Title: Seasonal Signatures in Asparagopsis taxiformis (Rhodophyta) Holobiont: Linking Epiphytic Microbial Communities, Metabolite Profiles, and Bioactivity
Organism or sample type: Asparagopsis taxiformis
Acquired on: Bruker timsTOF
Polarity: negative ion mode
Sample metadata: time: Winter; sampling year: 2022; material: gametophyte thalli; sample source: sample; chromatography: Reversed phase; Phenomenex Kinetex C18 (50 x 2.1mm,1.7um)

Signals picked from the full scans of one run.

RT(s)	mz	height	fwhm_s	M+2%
739	408.8559	1.8e3	21	-
740	416.8994	2.6e3	34	-
743	134.9731	1.3e3	48	-
744	166.9576	1.5e3	37	-
744	564.7928	1.4e3	20	-
746	244.9061	2.4e3	72	-
748	330.8802	1.6e3	35	-
748	476.8372	1.6e3	21	-
749	436.8441	2.1e3	37	-
750	310.8781	2.6e3	60	-
750	264.9087	2.4e3	59	-
751	370.8730	2.4e3	43	-
756	364.8744	1.2e3	17	-
756	309.8239	1.2e3	12	-
759	204.9708	1.6e3	55	-
759	304.9012	1.3e3	21	-
761	500.8154	1.2e3	13	-
763	458.8256	1.3e3	6	-
767	118.9518	1.4e3	8	-
771	224.9161	2.0e3	74	-
774	158.9434	1.5e3	7	-
778	346.8469	1.1e3	8	-
780	284.8671	1.5e3	6	-
781	718.3158	1.3e3	4	-
785	201.0260	1.2e3	29	-
791	262.9081	1.2e3	6	-
794	154.9475	1.3e3	46	-
800	376.9069	1.5e3	5	-
802	217.0033	4.2e3	50	-
804	255.2333	1.5e3	63	-
805	141.0170	4.9e3	120	-
808	328.8803	4.5e3	62	-
808	264.9085	1.3e3	20	-
809	204.9711	1.7e3	60	-
810	222.9152	5.1e3	67	-
810	394.8515	4.8e3	56	-
810	434.8454	2.8e3	47	-
810	262.9080	1.7e3	23	-
813	500.8160	2.2e3	37	-
813	344.8785	1.5e3	9	-
813	370.8740	1.1e3	13	-
814	417.8572	1.2e3	9	-
814	255.2330	1.2e3	8	-
815	288.8876	2.6e3	46	-
815	376.9068	1.7e3	27	-
815	309.8238	1.6e3	47	-
815	291.8963	1.4e3	15	-
815	450.8195	1.2e3	8	-
816	306.8977	2.0e3	58	-
816	612.7977	1.5e3	9	-
817	244.9065	2.7e3	51	-
817	416.8424	2.6e3	30	-
817	364.8748	1.6e3	17	-
819	506.8330	2.5e3	38	-
819	546.8264	1.2e3	9	-
820	440.8609	4.2e3	35	-
820	144.9650	3.8e3	14	-
820	310.9355	1.7e3	51	-
821	156.9434	2.1e3	53	-
822	299.0449	3.6e3	13	-
822	407.0167	2.8e3	10	-
822	321.0808	1.6e3	6	-
822	262.0603	1.3e3	5	-
823	301.0524	4.4e3	10	-
823	339.0036	3.2e3	10	-
823	512.9823	1.8e3	8	-
823	343.0639	1.6e3	6	-
823	341.0458	1.5e3	8	-
823	718.3149	1.3e3	18	-
825	220.1472	5.5e3	7	-
825	315.1579	3.9e3	6	-
826	166.9577	1.7e3	30	-
827	456.8354	1.4e3	25	-
827	184.9681	1.2e3	20	-
828	140.9784	3.4e3	39	-
828	246.9428	1.4e3	24	-
829	390.8320	1.7e3	38	-
830	161.1003	1.6e3	9	-
831	284.8678	3.5e3	40	-
831	204.9136	3.3e3	47	-
831	170.8453	1.4e3	16	-
831	237.0991	1.3e3	5	-
832	456.8046	1.6e3	30	-
833	118.9519	1.4e3	14	-
835	350.8396	2.4e3	46	-
837	292.1922	4.6e3	5	-
839	291.2002	4.8e3	6	-
839	206.1556	2.7e3	6	-
839	352.8631	2.2e3	57	-
840	311.1688	2.2e3	6	-
840	226.8306	1.4e3	21	-
842	180.9263	1.5e3	37	-
843	178.9032	5.2e3	42	-
843	305.2160	2.8e3	7	-
843	286.8912	2.2e3	39	-
843	392.8549	1.5e3	17	-
844	325.1847	2.3e3	5	-
847	174.8412	1.5e3	48	-
848	236.1057	1.3e3	4	-
849	339.2003	3.9e3	6	-
